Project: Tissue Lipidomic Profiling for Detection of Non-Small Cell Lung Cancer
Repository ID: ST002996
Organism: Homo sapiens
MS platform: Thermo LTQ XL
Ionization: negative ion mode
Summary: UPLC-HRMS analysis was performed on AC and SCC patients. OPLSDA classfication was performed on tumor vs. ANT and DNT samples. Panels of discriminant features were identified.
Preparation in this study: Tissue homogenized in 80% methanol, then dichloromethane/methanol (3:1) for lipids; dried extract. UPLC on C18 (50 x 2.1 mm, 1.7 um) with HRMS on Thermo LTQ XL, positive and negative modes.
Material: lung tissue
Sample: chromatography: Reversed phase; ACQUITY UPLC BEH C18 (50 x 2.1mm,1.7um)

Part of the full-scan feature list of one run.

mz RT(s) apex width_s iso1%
896.6783 841 8.4e4 18 -
866.5919 841 8.4e4 22 -
763.6265 842 6.5e5 10 29
712.6283 842 3.7e5 5 -
207.0503 842 1.1e5 22 -
131.0347 842 9.6e4 29 -
753.5633 842 8.6e4 15 -
648.6284 844 2.4e5 4 43
664.6255 844 1.9e5 7 -
223.0619 844 9.6e4 8 -
269.2121 844 6.8e4 22 -
829.6429 844 6.5e4 8 -
685.6133 846 5.0e5 11 -
929.6876 846 4.2e5 30 56
1007.7331 846 4.1e5 11 67
737.6102 846 2.7e5 11 -
894.6221 846 2.6e5 15 -
802.6878 846 1.2e5 9 -
981.7181 846 1.0e5 11 -
149.0345 846 8.8e4 25 -
722.6301 846 7.4e4 16 -
739.9755 846 7.0e4 13 -
144.0654 846 6.0e4 9 -
900.7063 847 5.5e5 14 -
774.6238 847 2.9e5 10 68
723.6259 847 2.3e5 14 33
905.7329 847 1.3e5 11 -
879.7053 847 1.0e5 9 -
556.5465 847 9.0e4 10 -
785.6568 847 5.7e4 8 -
634.6143 848 2.6e5 9 50
941.6948 848 2.1e5 10 -
702.6186 848 1.7e5 11 -
813.6859 848 1.3e5 13 -
701.5111 848 1.2e5 33 -
143.0352 848 1.1e5 62 -
565.5202 848 8.4e4 8 -
924.7099 849 6.2e5 8 57
780.6340 849 3.2e5 8 44
729.6378 849 2.6e5 8 39
696.6102 849 1.9e5 16 -
123.9007 849 1.1e5 31 -
762.5277 850 4.3e5 11 60
704.6180 850 1.0e5 11 -
248.0574 850 9.2e4 40 -
233.1542 850 8.3e4 16 -
195.0501 850 8.1e4 18 -
813.5489 850 6.9e4 11 -
109.9982 850 6.8e4 14 -
792.6121 850 6.7e4 8 -
162.0663 850 6.7e4 8 -
157.0396 850 6.6e4 20 -
278.0928 851 2.6e5 58 -
174.0115 851 1.4e5 37 -
1083.7630 851 8.9e4 17 96
820.6454 851 8.7e4 16 -
163.0026 851 8.6e4 27 -
279.0527 851 8.0e4 10 -
265.0734 851 6.5e4 6 -
188.0456 851 5.7e4 18 -
814.6325 853 2.3e5 9 67
1057.7483 853 1.7e5 19 59
727.6220 853 1.1e5 10 -
132.8665 853 7.4e4 10 -
1072.7587 853 7.3e4 10 -
701.6058 853 6.8e4 5 -
523.5097 853 6.8e4 9 -
1133.8169 853 6.7e4 6 -
886.6559 854 3.4e5 14 57
901.7097 854 3.1e5 18 -
1002.7537 854 1.1e5 11 -
1126.7397 854 8.8e4 9 -
177.0295 854 6.3e4 19 -
1191.7807 854 6.0e4 9 -
836.6534 855 4.1e5 12 57
786.6326 855 3.4e5 14 -
870.7037 855 2.8e5 10 -
976.7382 855 1.1e5 11 70
171.0191 855 8.4e4 160 -
154.0399 855 7.0e4 14 -
221.0462 855 6.6e4 59 -
125.0231 855 6.4e4 12 -
652.6250 857 3.6e5 9 48
131.0352 857 1.1e5 11 -
181.0789 857 8.7e4 11 -
813.6519 857 8.1e4 12 -
249.0784 857 8.0e4 41 -
129.0544 857 7.5e4 12 -
916.7024 859 5.4e5 9 59
890.6863 859 4.7e5 11 50
265.0563 859 1.0e5 36 -
161.0093 859 7.2e4 25 -
426.1256 859 6.6e4 10 -
683.6389 860 5.7e5 8 -
737.6417 860 4.5e5 11 -
788.6401 860 4.1e5 13 56
955.7098 860 2.6e5 11 50
952.7387 860 2.2e5 15 60
802.5587 860 2.0e5 17 -
876.7248 860 1.9e5 13 -
473.2828 860 8.6e4 45 -
121.0030 860 7.9e4 71 -
1046.7739 860 7.7e4 7 -
311.1687 860 5.9e4 18 -
1033.7484 861 4.3e5 11 68
1048.7590 861 3.0e5 8 56
1159.8322 861 2.5e5 8 105
877.6906 861 1.8e5 19 65
155.0352 861 1.0e5 127 -
189.0409 861 6.4e4 38 -
840.5749 861 6.0e4 8 -
986.7589 862 5.2e5 10 68
173.6603 862 3.4e5 8 -
838.6958 862 3.2e5 10 65
1060.7669 862 3.1e5 9 -
139.0057 862 2.5e5 20 -
733.6458 862 2.1e5 12 47
325.0775 862 2.0e5 12 -
579.5358 862 1.6e5 9 50
726.6613 862 1.6e5 13 63
810.5280 862 1.5e5 10 -
978.7540 862 1.5e5 14 93
459.0597 862 1.4e5 67 -
173.9110 862 1.3e5 10 -
691.6372 862 1.3e5 10 -
163.0503 862 1.0e5 24 -
702.5159 862 1.0e5 38 -
163.0138 862 1.0e5 49 -
223.0619 862 9.9e4 45 -
194.0463 862 9.9e4 36 -
837.6998 862 9.5e4 13 -
421.2268 862 9.4e4 36 -
309.1741 862 8.3e4 13 -
136.9980 862 6.7e4 48 -
1028.7703 862 6.5e4 18 -
119.0336 862 6.3e4 13 -
738.6640 864 4.1e5 10 67
854.6663 864 3.9e5 7 56
724.6458 864 1.7e5 10 -
817.6501 864 1.5e5 7 67
778.6504 864 1.0e5 12 -
1119.8986 864 1.0e5 11 81
772.5847 864 6.7e4 6 -
210.0303 864 6.6e4 17 -
110.0233 864 6.2e4 11 -
815.5639 864 5.8e4 8 -
174.9551 865 6.6e5 175 -
154.9975 865 1.5e5 28 -
147.0188 865 1.2e5 144 -
942.8152 865 1.1e5 9 -
1074.7741 865 9.8e4 13 -
307.0670 865 8.5e4 38 -
1109.8160 865 7.9e4 7 111
162.0298 865 7.7e4 57 -
222.0415 865 6.1e4 15 -
900.6706 866 4.6e5 12 54
1059.7644 866 3.3e5 13 -
1170.7659 866 1.6e5 8 68
187.0249 866 8.4e4 43 -
160.0142 866 8.0e4 45 -
125.0231 866 7.9e4 5 -
159.0189 866 7.9e4 18 -
1024.7609 867 1.4e5 13 -
167.0353 867 1.3e5 64 -
1123.7803 867 7.8e4 6 -
323.0791 867 6.3e4 53 -
224.0227 867 6.2e4 26 -
170.0459 867 6.1e4 19 -
139.0058 868 2.7e5 34 -
884.7213 868 1.7e5 7 -
648.9145 868 7.0e4 92 -
723.6696 870 2.4e5 11 -
140.0242 870 1.7e5 176 -
1186.8522 870 1.4e5 8 48
1185.8455 870 1.1e5 8 -
108.0189 870 9.7e4 62 -
666.6394 870 8.2e4 10 -
1085.7798 870 8.2e4 20 -
340.1298 870 6.9e4 11 -
700.9093 870 5.8e4 10 -
206.9721 872 3.7e5 414 -
650.6451 872 1.5e5 5 -
169.0510 872 1.3e5 76 -
936.7438 872 8.5e4 12 -
587.5413 872 7.8e4 8 -
778.5523 873 5.8e5 14 41
714.6457 873 4.4e5 8 22
688.6151 873 2.8e5 17 50
687.6280 873 2.4e5 8 -
118.0397 873 1.1e5 183 -
143.0239 873 9.5e4 21 -
876.7091 874 3.2e5 9 60
740.6781 874 1.7e5 10 49
147.0300 874 1.0e5 50 -
749.6103 874 6.6e4 12 -
1031.7902 874 6.3e4 11 -
164.0455 874 5.9e4 50 -
211.0617 874 5.6e4 7 -
754.5762 874 5.6e4 7 -
698.6227 876 3.1e5 9 59
